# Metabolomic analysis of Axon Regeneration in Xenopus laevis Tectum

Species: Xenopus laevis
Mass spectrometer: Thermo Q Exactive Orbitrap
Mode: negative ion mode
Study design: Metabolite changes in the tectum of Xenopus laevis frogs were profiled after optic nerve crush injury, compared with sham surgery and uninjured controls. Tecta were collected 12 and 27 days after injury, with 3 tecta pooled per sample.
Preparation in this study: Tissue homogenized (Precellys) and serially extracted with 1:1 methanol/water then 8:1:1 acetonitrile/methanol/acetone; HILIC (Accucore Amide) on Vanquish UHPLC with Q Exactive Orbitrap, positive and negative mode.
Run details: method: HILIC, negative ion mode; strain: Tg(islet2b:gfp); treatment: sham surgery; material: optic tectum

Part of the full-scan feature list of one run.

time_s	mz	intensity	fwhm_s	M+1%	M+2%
111	117.0184	4.8e4	4	-	-
111	307.9613	4.8e4	6	-	-
111	321.1034	4.7e4	5	-	-
111	105.0183	4.6e4	4	-	-
111	258.0470	4.5e4	5	-	-
111	84.9500	4.5e4	6	-	-
111	152.9249	4.5e4	6	-	-
111	236.0809	4.4e4	6	-	-
111	298.9434	4.3e4	5	-	-
111	115.9198	4.2e4	8	-	-
111	118.0136	4.2e4	4	-	-
111	248.9607	4.2e4	4	-	-
111	362.1021	4.1e4	4	-	-
111	88.0029	4.0e4	5	-	-
111	484.2650	4.0e4	5	-	-
111	299.8668	3.9e4	6	-	-
111	383.1577	3.9e4	5	-	-
111	265.1485	3.8e4	4	-	-
111	138.0189	3.8e4	9	-	-
111	117.0197	3.7e4	5	-	-
111	125.8983	3.7e4	6	-	-
111	188.9329	3.7e4	6	-	-
111	126.9350	3.6e4	6	-	-
111	131.0342	3.6e4	10	-	-
111	215.8686	3.6e4	4	-	-
111	226.8015	3.5e4	4	-	-
111	275.8246	3.5e4	6	-	-
111	498.2806	3.5e4	5	-	-
111	226.9786	3.5e4	5	-	-
111	131.0355	3.4e4	12	-	-
111	293.1767	3.3e4	7	-	-
111	146.9077	3.3e4	5	-	-
111	221.9030	3.2e4	12	-	-
111	157.0636	3.1e4	6	-	-
111	224.0774	3.1e4	6	-	-
111	144.8942	3.1e4	6	-	-
111	368.0846	3.1e4	5	-	-
111	209.0615	3.0e4	6	-	-
111	259.0017	2.8e4	10	-	-
111	130.0502	2.8e4	6	-	-
111	128.9321	2.7e4	6	-	-
111	504.7119	2.7e4	15	-	-
111	297.1536	2.5e4	4	-	-
111	267.9534	2.5e4	19	-	-
111	87.7214	2.4e4	5	-	-
111	149.9934	2.2e4	7	-	-
111	495.2524	2.2e4	4	-	-
111	789.4653	2.2e4	9	-	-
111	318.0878	2.2e4	4	-	-
111	91.8756	2.2e4	5	-	-
111	512.2958	2.1e4	4	-	-
111	87.7231	2.0e4	6	-	-
111	309.1019	1.9e4	12	-	-
111	252.1090	1.8e4	6	-	-
112	178.9768	8.4e4	7	-	-
112	258.9850	3.5e4	8	-	-
112	87.7240	3.0e4	5	-	-
112	506.7080	2.1e4	8	-	-
112	208.9876	1.5e4	14	-	-
112	309.9587	1.4e4	18	-	-
112	230.7664	7.5e3	7	-	-
117	137.0081	2.0e5	3	-	-
117	138.8593	1.9e5	4	-	-
117	381.1608	1.8e5	8	-	-
117	386.0752	1.8e5	4	-	-
117	594.3231	1.5e5	4	-	-
117	218.8171	1.1e5	4	-	-
117	180.8991	9.4e4	9	-	-
117	223.7985	8.4e4	4	-	-
117	221.8005	8.3e4	4	-	-
117	135.9701	8.3e4	4	-	-
117	84.9500	6.8e4	6	-	-
117	305.9637	6.7e4	9	-	-
117	222.8298	6.6e4	4	-	-
117	336.0783	6.4e4	4	-	-
117	441.6818	5.9e4	5	-	-
117	118.0136	5.6e4	8	-	-
117	383.1578	5.4e4	6	-	-
117	439.6847	5.0e4	5	-	-
117	225.7957	4.5e4	10	-	-
117	443.6791	3.8e4	6	-	-
117	185.8653	2.7e4	12	-	-
117	197.7998	2.5e4	8	-	-
117	249.9424	1.2e4	14	-	-
118	134.0463	7.8e4	3	-	-
120	260.1408	2.8e5	6	-	-
120	236.0961	7.2e4	6	-	-
120	220.1001	6.5e4	7	-	-
120	218.0878	5.2e4	13	-	-
120	211.8308	4.0e4	17	-	-
120	382.1640	3.8e4	8	-	-
120	183.8341	3.5e4	8	-	-
120	275.8247	3.2e4	7	-	-
120	387.0786	3.1e4	8	-	-
120	215.8684	3.0e4	10	-	-
120	179.8415	2.9e4	8	-	-
120	252.1091	2.9e4	10	-	-
120	144.8929	1.7e4	7	-	-
120	226.8239	1.6e4	9	-	-
120	269.7468	1.3e4	8	-	-
